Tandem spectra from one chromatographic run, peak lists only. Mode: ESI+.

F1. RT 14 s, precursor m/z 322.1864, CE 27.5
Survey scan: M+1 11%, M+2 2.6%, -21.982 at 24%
198.9864/0.33  187.0967/0.62  180.8949/0.36  164.9213/0.39  107.9673/0.61
97.0070/1.00  78.9514/0.31  50.0209/0.33

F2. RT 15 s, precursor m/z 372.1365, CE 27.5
292.2519/0.09  236.9075/0.13  186.8340/0.09  186.1000/0.09  174.9929/0.18
159.0419/0.11  98.9849/0.16  97.0080/0.31  90.9774/0.31  90.1137/0.09
77.0460/0.08  66.0308/1.00  51.8989/0.09

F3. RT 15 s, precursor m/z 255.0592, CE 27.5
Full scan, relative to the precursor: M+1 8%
255.0591/1.00  195.1383/0.18  135.1174/0.16  128.9538/0.18  121.1016/0.24
111.1449/0.11  109.1018/0.23  98.9849/0.12  97.0086/0.22  95.0861/0.16
84.8926/0.11  57.0707/0.11

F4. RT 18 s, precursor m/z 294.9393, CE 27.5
286.9492/0.06  244.9020/0.08  164.9208/0.70  158.9645/0.33  97.0088/0.09
97.0054/0.04  96.9222/0.05  90.9773/1.00  80.9486/0.40

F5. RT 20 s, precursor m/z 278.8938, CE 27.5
209.0814/0.16  191.0707/0.15  167.0344/0.05  164.9207/0.11  149.0237/1.00
101.0603/0.05  97.0068/0.06  90.9773/0.06  80.9486/0.57  65.9959/0.18
57.0708/0.15

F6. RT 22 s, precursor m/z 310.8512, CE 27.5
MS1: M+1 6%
164.9209/1.00  97.0082/0.06

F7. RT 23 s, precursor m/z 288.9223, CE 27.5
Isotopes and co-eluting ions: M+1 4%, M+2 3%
220.9350/0.17  90.9773/1.00

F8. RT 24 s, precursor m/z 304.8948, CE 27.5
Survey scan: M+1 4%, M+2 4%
97.0085/0.05  90.9773/1.00  65.8860/0.12  65.8840/0.10

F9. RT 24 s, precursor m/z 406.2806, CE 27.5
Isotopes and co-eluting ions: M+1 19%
398.0856/0.30  382.7090/0.29  351.8354/0.33  312.3085/0.29  288.1498/0.29
282.1584/0.31  185.0815/1.00  179.0219/0.29  164.9208/0.65  109.0683/0.29
97.0076/1.00  90.9772/0.56  58.0120/0.27

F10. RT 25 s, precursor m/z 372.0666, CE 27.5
327.0789/0.65  285.1197/0.22  223.1034/0.25  174.9927/0.54  98.9848/0.49
97.0067/1.00  95.8634/0.26  88.0438/0.20  85.9278/0.22  66.0553/0.24

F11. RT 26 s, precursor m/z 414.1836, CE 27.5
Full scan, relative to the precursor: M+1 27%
408.4145/0.36  357.9145/0.31  327.0788/1.00  168.9019/0.34  164.9206/0.64
156.2031/0.34  108.9267/0.39  97.0087/0.74  97.0058/0.68  90.9773/0.77
80.9486/0.40  76.0656/0.30

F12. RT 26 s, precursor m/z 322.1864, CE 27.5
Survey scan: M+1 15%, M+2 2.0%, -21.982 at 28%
281.0270/0.12  242.8371/0.14  214.0081/0.11  190.8375/0.11  187.0970/0.41
161.0811/0.12  157.0500/0.11  146.8703/0.11  129.0547/0.13  107.9672/0.17
97.0080/0.34  66.0349/0.31  66.0329/1.00

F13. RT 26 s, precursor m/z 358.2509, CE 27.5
333.8072/0.13  271.1456/0.15  246.9288/0.21  222.8798/0.20  215.0834/0.21
200.0136/0.13  164.9210/0.66  149.0238/0.41  115.1059/0.12  97.0092/0.16
97.0066/0.25  96.0832/0.12  91.0548/1.00  90.9773/0.37

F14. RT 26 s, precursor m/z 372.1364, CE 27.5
339.1007/0.35  327.0800/0.68  321.7769/0.36  288.2154/0.29  263.2418/0.36
174.9926/0.38  160.9651/0.27  98.9849/0.77  97.0088/0.43  97.0060/0.44
90.9774/1.00  82.9457/0.31  58.9128/0.28  54.9597/0.27

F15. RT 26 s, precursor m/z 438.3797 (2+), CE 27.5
874.5386/0.11  239.1494/1.00  226.1861/0.11  195.1230/0.12  177.1126/0.26
164.9210/0.39  151.0967/0.11  133.0863/0.97  97.0079/0.33  90.9772/0.20
89.0604/0.93  80.9487/0.19  65.9204/0.20  65.9185/0.93

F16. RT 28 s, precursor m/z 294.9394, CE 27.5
286.9489/0.08  244.9022/0.11  226.8912/0.06  164.9208/0.55  158.9645/0.37
97.0076/0.10  96.9222/0.04  90.9773/1.00  80.9486/0.42  65.9290/0.26
65.9271/0.09

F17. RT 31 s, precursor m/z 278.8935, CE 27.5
209.0813/0.28  191.0708/0.18  167.0345/0.05  164.9209/0.14  149.0237/1.00
101.0603/0.06  97.0086/0.07  97.0053/0.05  90.9773/0.07  87.0447/0.04
80.9486/0.67  57.0708/0.21

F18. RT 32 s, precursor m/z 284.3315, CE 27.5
284.3318/1.00  239.1492/0.07  208.8865/0.04  184.2363/0.04  164.9210/0.62
147.9986/0.11  125.0737/0.04  97.0072/0.16  90.9773/0.07  89.0603/0.04
80.9487/0.19  77.9457/0.03  59.0758/0.03

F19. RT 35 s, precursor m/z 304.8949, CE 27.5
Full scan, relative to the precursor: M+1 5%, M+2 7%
90.9773/1.00  65.8866/0.24

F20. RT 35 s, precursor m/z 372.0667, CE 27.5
327.0793/0.88  273.9939/0.45  193.9225/0.48  183.1794/0.46  174.9926/0.75
164.9216/0.57  134.1542/0.47  98.9847/0.78  98.0676/0.54  97.0083/1.00
97.0057/0.55  89.9845/0.45

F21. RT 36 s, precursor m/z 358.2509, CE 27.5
275.1418/0.17  246.9283/0.36  244.9732/0.14  222.8796/0.38  221.9396/0.13
215.0840/0.54  164.9212/0.72  149.0238/0.36  91.0549/1.00

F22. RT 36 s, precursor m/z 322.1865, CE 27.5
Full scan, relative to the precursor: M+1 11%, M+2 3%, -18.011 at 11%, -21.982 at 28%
289.9702/0.11  286.0941/0.11  258.9801/0.10  240.0566/0.12  221.1904/0.10
218.8548/0.12  187.0970/0.27  154.9694/0.14  129.0550/0.12  107.9675/0.12
97.0093/0.18  97.0060/0.30  65.9883/1.00  65.9864/0.25

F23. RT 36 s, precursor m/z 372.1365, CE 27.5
327.0775/0.60  251.0005/0.28  174.9925/0.30  173.0352/0.24  164.9212/0.30
101.9961/0.27  98.9849/0.63  97.0061/0.80  90.9774/1.00  61.0815/0.23

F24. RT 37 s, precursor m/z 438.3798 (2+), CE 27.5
805.4794/0.08  324.9380/0.07  276.3368/0.08  239.1494/1.00  179.9848/0.08
177.1124/0.17  164.9209/0.32  133.0862/0.95  107.0710/0.09  97.0072/0.24
90.9773/0.23  89.0604/0.54  82.9457/0.08  66.3854/0.48

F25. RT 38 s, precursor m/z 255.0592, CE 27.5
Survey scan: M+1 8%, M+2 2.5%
255.0594/1.00  237.1847/0.20  220.0468/0.19  195.1385/0.49  171.1451/0.18
130.9971/0.18  128.9538/0.33  109.1018/0.24  97.0074/0.59  95.0862/0.24
80.9485/0.20  61.8899/0.21  57.9624/0.19  57.0707/0.21

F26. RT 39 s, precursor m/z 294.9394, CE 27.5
286.9492/0.06  244.9021/0.09  226.8917/0.04  164.9209/0.70  158.9644/0.30
97.0069/0.11  90.9773/1.00  80.9486/0.36

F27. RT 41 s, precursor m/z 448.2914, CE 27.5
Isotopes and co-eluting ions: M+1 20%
391.2145/0.34  349.2802/0.34  345.3906/0.34  306.8526/0.56  294.8784/0.45
287.2472/0.32  176.8801/0.31  164.9210/0.93  107.9677/0.35  97.0085/0.66
97.0056/0.71  90.9774/1.00  80.9486/0.57

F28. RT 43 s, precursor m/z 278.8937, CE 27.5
209.0813/0.19  191.0708/0.14  167.0342/0.06  164.9208/0.05  149.0237/1.00
101.0602/0.04  90.9772/0.07  87.0447/0.06  80.9486/0.58  57.0708/0.20

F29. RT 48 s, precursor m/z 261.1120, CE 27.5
261.1123/1.00  243.1015/0.16  217.1052/0.04  135.0032/0.05  129.0526/0.03

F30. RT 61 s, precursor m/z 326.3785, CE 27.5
326.3787/1.00  235.0499/0.03  174.9927/0.09  159.0420/0.11  98.9848/0.53
82.9457/0.02  80.9486/0.05  59.0500/0.03

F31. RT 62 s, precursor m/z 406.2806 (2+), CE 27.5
732.8540/0.26  574.3003/0.22  555.1791/0.21  401.0830/0.24  336.6127/0.24
279.4393/0.24  222.8793/0.25  185.0813/0.49  164.9209/1.00  97.0080/0.51
82.9455/0.23  80.9486/0.57  66.2766/0.91  66.2746/0.88

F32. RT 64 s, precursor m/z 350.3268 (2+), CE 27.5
164.9211/0.23  151.0969/1.00  149.1175/0.08  133.0862/0.12  107.0709/0.07
97.0085/0.14  89.0605/0.43  82.9454/0.08  80.9485/0.14  71.0864/0.12
66.3978/0.14  66.3965/0.28  66.3941/0.15  57.0708/0.13

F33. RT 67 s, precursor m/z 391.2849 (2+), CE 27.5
766.5000/0.08  209.0816/0.16  195.1237/0.09  191.0707/0.13  167.0345/0.31
157.9330/0.09  149.0237/1.00  97.0082/0.21  89.0605/0.15  82.9457/0.10
80.9486/0.16  71.0863/0.20  66.1771/0.66  57.0708/0.19

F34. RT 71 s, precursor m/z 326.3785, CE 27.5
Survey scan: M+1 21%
326.3787/1.00  296.3381/0.01  280.1995/0.01  280.1264/0.02  174.9927/0.04
159.0420/0.05  98.9848/0.24  97.0086/0.02  97.0059/0.01  87.0448/0.01
82.9456/0.04  80.9486/0.07  59.0500/0.03

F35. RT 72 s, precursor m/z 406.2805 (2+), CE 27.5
599.4708/0.18  549.0169/0.17  515.0068/0.17  484.5208/0.18  360.5662/0.20
225.2904/0.16  222.8797/0.43  185.0812/0.52  164.9209/0.93  97.0089/0.27
97.0064/0.27  80.9485/0.54  66.4172/1.00  66.4154/0.34

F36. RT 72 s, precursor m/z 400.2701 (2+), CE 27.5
776.7543/0.15  748.4210/0.17  332.7804/0.15  284.8499/0.24  224.8765/0.15
164.9207/0.25  143.2480/0.14  97.0069/0.32  88.0766/0.15  80.9486/1.00
73.0293/0.17  72.5058/0.14  66.4477/0.64  66.4458/0.37

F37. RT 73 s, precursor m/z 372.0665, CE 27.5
359.2625/0.24  327.0771/0.27  281.1747/0.26  275.3344/0.23  253.1078/0.71
182.1831/0.25  174.9927/0.46  166.9890/0.28  129.0548/0.24  98.9848/0.29
97.0076/0.71  82.9456/0.38  80.9486/1.00  57.0708/0.44

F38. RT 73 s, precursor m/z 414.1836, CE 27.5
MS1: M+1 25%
346.8263/0.35  327.0792/0.41  274.2668/0.35  266.7116/0.37  225.2661/0.29
183.8251/0.36  97.0081/1.00  80.9487/0.76  59.0257/0.31

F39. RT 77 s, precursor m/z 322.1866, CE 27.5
307.0374/0.20  284.9554/0.18  225.1376/0.19  224.1751/0.19  205.9815/0.19
187.0969/0.66  157.0503/0.22  151.9747/0.18  97.0073/0.62  80.9487/1.00
65.9031/0.16  53.0150/0.15

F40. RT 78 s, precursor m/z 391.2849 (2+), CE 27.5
246.9049/0.09  209.0814/0.18  167.0343/0.25  164.9208/0.09  149.0238/1.00
132.6051/0.08  97.0068/0.30  82.9456/0.14  80.9486/0.28  71.0863/0.14
65.9995/0.29  65.9976/0.54  65.9961/0.09  57.0708/0.22

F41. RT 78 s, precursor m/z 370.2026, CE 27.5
331.0926/0.08  328.8810/0.07  328.0825/0.41  327.0797/0.11  278.1108/0.07
237.1127/0.14  196.8656/0.10  97.0091/0.17  97.0060/0.24  89.9033/0.08
82.9456/0.18  80.9486/0.45  65.9014/1.00  53.9071/0.07

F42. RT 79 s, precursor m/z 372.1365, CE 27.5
327.0790/0.33  295.8738/0.11  180.9524/0.10  168.8472/0.11  127.8448/0.09
98.9849/0.17  97.0073/0.39  82.9457/0.18  80.9485/0.48  66.0442/1.00

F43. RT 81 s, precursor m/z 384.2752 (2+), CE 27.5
617.3564/0.13  585.3749/0.35  531.6215/0.15  481.0255/0.13  123.1175/0.13
103.0759/0.22  102.0920/0.72  97.0084/0.31  97.0055/0.17  82.9457/0.16
80.9486/1.00  66.1771/0.97  66.1753/0.14  62.0609/0.14

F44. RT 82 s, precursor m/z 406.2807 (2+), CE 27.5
539.2069/0.10  486.7698/0.10  477.8527/0.10  461.6590/0.10  222.8797/0.28
191.3318/0.10  185.0813/0.35  169.1573/0.09  164.9209/0.71  126.1649/0.10
97.0071/0.36  80.9487/0.38  65.9928/1.00  65.9909/0.17

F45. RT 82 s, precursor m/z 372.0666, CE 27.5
345.8661/0.34  327.0785/1.00  308.3271/0.27  253.1075/0.53  221.0811/0.94
193.0867/0.38  191.0280/0.29  113.1217/0.28  98.9848/0.79  97.0083/0.90
82.9457/0.49  80.9487/0.54

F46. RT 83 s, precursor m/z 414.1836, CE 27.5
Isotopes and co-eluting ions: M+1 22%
369.1259/0.33  327.0778/0.53  283.9759/0.27  263.8400/0.27  209.8494/0.26
201.0523/0.27  188.0555/0.28  128.0488/0.28  97.0091/0.52  97.0061/0.42
80.9485/1.00  77.9933/0.24  68.9128/0.23  61.0215/0.22

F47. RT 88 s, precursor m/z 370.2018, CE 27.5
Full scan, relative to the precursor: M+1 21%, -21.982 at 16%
328.0818/0.56  235.1348/0.10  207.9162/0.10  189.7818/0.07  164.9208/0.15
142.9799/0.07  124.9051/0.09  97.0077/0.30  82.9456/0.21  80.9486/0.44
78.8826/0.06  72.9023/0.07  65.9730/1.00

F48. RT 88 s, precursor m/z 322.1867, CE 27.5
316.3493/0.25  296.2465/0.24  234.1578/0.54  233.1544/0.31  217.1335/0.47
188.8665/0.24  187.0973/0.54  161.0808/0.26  129.0547/0.25  97.0086/0.50
97.0056/0.51  89.0273/0.24  80.9486/1.00  71.0500/0.61

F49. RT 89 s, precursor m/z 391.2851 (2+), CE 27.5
306.8519/0.12  209.0814/0.18  191.0707/0.09  175.8516/0.08  167.0343/0.19
164.9212/0.09  149.0237/1.00  97.0080/0.20  80.9485/0.21  71.0864/0.25
66.3987/0.10  66.3974/0.36  66.3952/0.24  57.0708/0.13

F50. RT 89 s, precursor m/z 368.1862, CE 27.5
360.8930/0.17  318.8464/0.20  216.0418/0.16  202.2113/0.15  164.9211/0.33
163.8350/0.14  130.8482/0.14  117.1559/0.14  101.0602/0.31  97.0088/0.23
97.0061/0.33  89.8595/0.16  82.9456/0.42  80.9486/1.00

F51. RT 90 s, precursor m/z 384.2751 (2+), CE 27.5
585.3745/0.16  339.2177/0.41  293.1752/0.43  283.1546/0.39  237.1127/1.00
209.1178/0.10  164.9212/0.17  123.1174/0.12  102.0920/0.38  97.0076/0.22
82.9456/0.25  80.9486/0.54  66.1098/0.21  66.1078/0.49

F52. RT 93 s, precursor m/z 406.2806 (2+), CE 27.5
810.3602/0.17  601.4048/0.20  484.5086/0.18  326.1229/0.16  224.7972/0.16
222.8797/0.60  185.0811/0.62  164.9209/1.00  129.0186/0.19  97.0061/0.25
82.9456/0.16  80.9486/0.75  66.0537/0.99  66.0518/0.49

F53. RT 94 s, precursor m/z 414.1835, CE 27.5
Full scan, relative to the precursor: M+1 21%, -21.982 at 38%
395.2507/0.12  393.3294/0.11  369.1268/0.12  351.0395/0.13  327.0794/0.17
172.8429/0.10  168.9111/0.10  164.9207/0.18  97.0061/0.18  80.9486/0.47
65.9871/1.00

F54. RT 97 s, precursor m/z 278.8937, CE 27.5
209.0811/0.20  191.0706/0.14  167.0344/0.07  164.9208/0.04  149.0237/1.00
97.0081/0.07  90.9773/0.13  87.0447/0.04  80.9486/0.66  57.0708/0.19

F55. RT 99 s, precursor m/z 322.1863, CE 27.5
291.1541/0.09  250.9815/0.09  187.0970/0.17  180.8773/0.08  173.8608/0.08
168.7911/0.09  157.0499/0.13  153.8573/0.08  143.0704/0.11  97.0082/0.25
84.9345/0.08  80.9485/0.33  65.9343/1.00  55.9766/0.08

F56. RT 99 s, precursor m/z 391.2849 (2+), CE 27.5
306.8523/0.18  209.0812/0.15  195.1236/0.11  191.0701/0.11  167.0341/0.31
164.9209/0.16  149.0236/1.00  97.0088/0.29  97.0054/0.15  80.9485/0.36
71.0863/0.29  65.6841/0.45  65.6821/0.81  57.0708/0.12

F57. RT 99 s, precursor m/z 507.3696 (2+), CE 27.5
879.6199/0.10  306.8531/0.12  250.8872/0.10  177.1125/0.47  133.0862/0.95
102.0683/0.11  97.2015/0.11  97.0087/0.18  97.0059/0.15  89.0604/1.00
87.0447/0.23  85.1018/0.12  80.9485/0.16  71.0863/0.12

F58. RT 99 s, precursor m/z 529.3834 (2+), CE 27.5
750.0196/0.12  553.4754/0.13  471.1187/0.13  227.7922/0.12  221.1390/0.16
177.1125/0.48  155.0995/0.20  133.0863/0.94  105.0705/0.17  97.0085/0.24
89.0603/1.00  87.0448/0.23  85.1021/0.16  80.9487/0.21

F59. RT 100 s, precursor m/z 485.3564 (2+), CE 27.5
838.3460/0.12  485.3612/0.13  283.1761/0.10  265.1644/0.10  177.1126/0.43
164.9210/0.13  149.1176/0.19  133.0864/0.99  97.0064/0.23  89.0604/1.00
87.0447/0.13  85.1019/0.11  80.9486/0.13  71.0863/0.19

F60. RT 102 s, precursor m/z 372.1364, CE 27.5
327.6623/0.23  281.2114/0.23  240.1130/0.22  181.7852/0.22  174.9927/0.33
98.9848/0.68  97.0096/0.36  97.0067/1.00  82.9457/0.37  80.9486/0.48
57.0708/0.26

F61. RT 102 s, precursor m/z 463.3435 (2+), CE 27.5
199.1255/0.16  177.1127/0.46  155.0994/0.11  149.1176/0.09  133.0863/1.00
124.0811/0.13  102.0680/0.10  97.0065/0.18  89.0604/0.84  87.0449/0.10
85.1020/0.23  80.9486/0.09  71.0864/0.31  66.2755/0.56

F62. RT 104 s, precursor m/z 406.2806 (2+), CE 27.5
801.3225/0.12  533.1219/0.10  474.8276/0.10  259.1552/0.16  222.8794/0.24
185.0813/0.21  164.9209/0.54  156.5784/0.10  129.0182/0.10  97.0082/0.29
90.9773/0.14  82.9456/0.21  80.9486/0.39  66.1582/1.00

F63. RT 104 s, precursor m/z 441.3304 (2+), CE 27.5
283.1759/0.14  223.1196/0.31  221.1390/0.15  219.1749/0.32  177.1124/0.43
164.9208/0.11  133.0862/1.00  124.0810/0.12  97.0086/0.17  97.0056/0.10
89.0604/0.89  85.1019/0.16  71.0863/0.22  65.9941/0.63

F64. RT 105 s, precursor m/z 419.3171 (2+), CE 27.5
629.3936/0.16  302.7065/0.14  221.1388/0.20  177.1124/0.48  133.0863/0.98
97.0091/0.22  97.0060/0.38  90.9773/0.15  89.0604/1.00  85.1019/0.18
80.9486/0.38  71.0863/0.36  66.1884/0.73  66.1864/0.37

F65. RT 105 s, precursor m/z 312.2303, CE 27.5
267.1962/0.05  249.1857/0.05  211.1334/0.35  211.1100/0.13  159.0421/0.26
155.0472/0.24  98.9848/1.00  97.0071/0.11  80.9485/0.13  73.0292/0.05
57.0708/0.07

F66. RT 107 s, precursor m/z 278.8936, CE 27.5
209.0812/0.18  191.0707/0.14  167.0343/0.06  149.0237/1.00  80.9486/0.15
57.0708/0.27

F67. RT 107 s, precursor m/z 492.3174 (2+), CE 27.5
901.9833/0.43  800.2604/0.47  771.6040/0.44  440.9561/0.45  306.8521/0.99
288.9225/0.67  220.9349/0.54  164.9210/1.00  97.0087/0.68  97.0060/0.75
90.9773/0.56  89.0604/0.64  82.9456/0.52  80.9485/0.79

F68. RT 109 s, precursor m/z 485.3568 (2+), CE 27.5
964.6597/0.06  229.2048/0.08  221.1386/0.07  199.1258/0.09  177.1126/0.34
133.0863/1.00  124.0812/0.06  107.0706/0.06  97.0092/0.14  97.0057/0.20
89.0604/0.78  87.0447/0.09  85.1019/0.14  71.0863/0.10

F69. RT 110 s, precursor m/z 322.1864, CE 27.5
319.7261/0.14  299.0619/0.16  231.1182/0.14  187.0969/0.20  185.1848/0.15
157.0500/0.19  154.8925/0.13  97.0070/0.66  80.9487/0.38  71.0498/0.14
70.0831/0.17  65.9127/0.71  65.9107/1.00

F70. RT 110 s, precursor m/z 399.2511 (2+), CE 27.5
301.1200/0.08  299.1621/0.29  231.0783/0.10  222.8795/0.09  199.0734/1.00
164.9210/0.11  143.0106/0.09  119.1072/0.11  101.0967/0.57  97.0071/0.12
83.0863/0.30  80.9485/0.27  66.3102/0.34  57.0708/0.43

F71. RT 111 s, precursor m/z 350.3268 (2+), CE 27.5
179.9695/0.09  164.9211/0.51  151.0968/0.83  133.3646/0.09  133.0862/0.13
97.0074/0.36  92.7687/0.09  90.9773/0.37  89.0604/0.51  85.9602/0.09
80.9486/0.14  71.0864/0.11  65.9742/1.00  57.0708/0.12

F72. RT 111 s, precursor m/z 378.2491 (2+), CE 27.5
448.2294/0.09  252.0009/0.09  247.6969/0.09  185.0812/1.00  178.9728/0.09
164.9213/0.18  129.0188/0.41  97.0085/0.17  97.0056/0.15  82.9456/0.10
80.9486/0.30  74.2605/0.09  66.3625/0.55  66.3606/0.18

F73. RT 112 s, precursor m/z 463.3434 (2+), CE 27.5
479.3758/0.07  229.3498/0.08  221.1388/0.12  199.1257/0.13  177.1127/0.44
149.1176/0.07  133.0863/1.00  124.0810/0.08  97.0077/0.36  89.0604/0.90
87.0447/0.10  85.1019/0.16  80.9485/0.13  71.0863/0.15

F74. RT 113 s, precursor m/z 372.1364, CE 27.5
339.2995/0.10  327.3188/0.09  327.0787/0.24  186.9733/0.08  174.9928/0.16
142.9393/0.09  107.9676/0.11  98.9847/0.12  97.0069/0.32  90.9776/0.15
80.9486/0.17  66.0402/1.00  63.8962/0.09  60.9033/0.09

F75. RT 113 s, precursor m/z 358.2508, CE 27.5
314.1035/0.12  275.1400/0.14  268.9524/0.12  242.9795/0.15  222.8789/0.15
215.0839/0.31  164.9208/0.45  149.0238/0.52  97.0076/0.33  96.9223/0.12
91.0550/1.00  84.0928/0.14  80.9486/0.24  50.0010/0.11

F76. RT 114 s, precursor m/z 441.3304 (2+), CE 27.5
223.1195/0.10  177.1125/0.45  164.9214/0.10  158.9649/0.11  149.1176/0.20
133.0863/0.97  124.0810/0.17  97.0062/0.18  90.9773/0.18  89.0604/1.00
87.0447/0.12  85.1018/0.21  71.0864/0.28  65.8594/0.71

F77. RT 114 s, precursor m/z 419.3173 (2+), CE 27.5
199.1257/0.10  177.1125/0.45  155.0995/0.10  149.1179/0.12  133.0864/1.00
107.0707/0.10  97.0091/0.15  97.0056/0.16  90.9773/0.10  89.0605/0.90
87.0448/0.09  85.1019/0.18  80.9485/0.10  71.0864/0.34

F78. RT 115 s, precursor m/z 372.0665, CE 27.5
327.0800/0.55  296.1183/0.33  249.8815/0.32  221.9354/0.33  174.9928/0.67
114.9680/0.34  98.9848/0.45  97.0067/1.00  95.8963/0.33  91.0581/0.31
80.9486/0.52  72.8831/0.30

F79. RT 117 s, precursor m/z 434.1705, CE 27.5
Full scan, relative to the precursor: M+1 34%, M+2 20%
236.9351/0.36  221.7608/0.34  164.9210/0.71  153.1242/0.35  130.8680/0.37
125.8420/0.33  112.0792/0.33  99.0473/0.35  97.0061/0.64  90.9775/0.60
80.9486/1.00  74.0971/0.33  55.0749/0.36

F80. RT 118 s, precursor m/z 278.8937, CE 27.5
209.0813/0.20  191.0708/0.14  149.0237/1.00  90.9773/0.06  80.9486/0.43
57.0708/0.17

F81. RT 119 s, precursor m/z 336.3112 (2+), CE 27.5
557.6621/0.09  463.1171/0.09  278.8938/0.10  214.8687/0.08  164.9209/0.11
151.0968/0.45  133.0864/0.12  97.0082/0.26  90.9772/0.15  89.0604/0.12
82.9457/0.12  80.9486/0.90  65.9414/1.00  65.9398/0.13

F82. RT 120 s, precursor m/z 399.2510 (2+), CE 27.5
299.1632/0.21  296.2950/0.22  222.8796/0.16  199.0735/1.00  164.9210/0.20
143.0107/0.19  101.0967/0.58  97.0084/0.30  97.0056/0.21  83.0862/0.17
80.9487/0.72  66.4018/0.33  66.4001/0.94  57.0707/0.44

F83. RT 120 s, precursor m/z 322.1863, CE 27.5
318.0640/0.42  230.0750/0.38  187.0969/0.76  185.9400/0.33  179.1353/0.38
177.1746/0.33  171.1572/0.36  115.0759/0.34  114.9165/0.40  100.9134/0.38
97.0087/1.00  80.9486/0.92  50.0350/0.34

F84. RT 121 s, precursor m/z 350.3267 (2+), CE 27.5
224.8764/0.13  164.9208/0.57  151.0968/1.00  149.1174/0.12  133.0861/0.21
107.0708/0.17  97.0068/0.27  90.9773/0.20  89.0604/0.57  85.1019/0.14
80.9485/0.23  74.0971/0.15  66.4017/0.28  66.4000/0.76

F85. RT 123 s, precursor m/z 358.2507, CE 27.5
335.9223/0.11  275.1413/0.13  229.8338/0.11  222.8793/0.13  215.0838/0.31
173.0941/0.12  164.9211/0.64  159.0210/0.13  149.0240/0.31  97.0088/0.23
97.0056/0.17  91.0549/0.84  65.9953/1.00  65.9934/0.21

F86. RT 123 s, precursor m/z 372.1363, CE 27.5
327.0783/0.78  300.1166/0.36  297.9778/0.35  270.1744/0.34  174.9925/0.49
139.8203/0.34  117.9426/0.32  98.9848/0.81  97.0074/1.00  80.9485/0.65
69.9792/0.31

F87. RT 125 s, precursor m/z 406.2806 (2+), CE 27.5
610.5086/0.17  577.9720/0.17  320.5066/0.16  249.7919/0.16  223.0643/0.33
222.8797/0.53  185.0813/0.52  164.9212/0.74  97.0066/0.27  90.9774/0.23
82.9456/0.33  80.9486/0.53  66.2877/0.32  66.2857/1.00

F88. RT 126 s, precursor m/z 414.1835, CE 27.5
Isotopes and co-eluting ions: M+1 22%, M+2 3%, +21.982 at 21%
397.7299/0.16  384.8641/0.15  369.1245/0.20  327.0788/0.50  297.2038/0.17
220.9347/0.19  164.9210/0.21  126.9467/0.14  97.0069/0.56  90.9773/0.28
82.9455/0.26  80.9486/0.78  65.9894/1.00  65.9875/0.60

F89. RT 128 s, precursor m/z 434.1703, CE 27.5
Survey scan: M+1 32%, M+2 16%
389.0351/0.27  309.1843/0.23  179.9697/0.23  177.8691/0.23  164.9208/1.00
150.1449/0.27  97.0086/0.82  80.9485/0.66  76.0560/0.23  62.0584/0.23

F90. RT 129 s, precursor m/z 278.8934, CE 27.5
209.0814/0.18  191.0706/0.11  164.9207/0.06  149.0237/1.00  97.0081/0.04
90.9772/0.07  80.9486/0.58  57.0708/0.18

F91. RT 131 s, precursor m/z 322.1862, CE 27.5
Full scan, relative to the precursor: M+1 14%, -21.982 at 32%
299.0612/0.43  208.2514/0.49  187.0968/0.78  157.0492/0.46  143.0708/0.53
137.9088/0.41  97.0088/1.00  97.0057/0.92  87.0446/0.53  80.9485/0.97
65.0438/0.44  57.0706/0.57

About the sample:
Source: Homo sapiens
Acquired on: Thermo Q Exactive Orbitrap
Time: day 19
Treatment: adipogenic differentiation cocktail
Method: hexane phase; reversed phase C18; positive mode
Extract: hexane phase
Strain: TERT-hWA
Material: Adipocyte spheroids
Dataset: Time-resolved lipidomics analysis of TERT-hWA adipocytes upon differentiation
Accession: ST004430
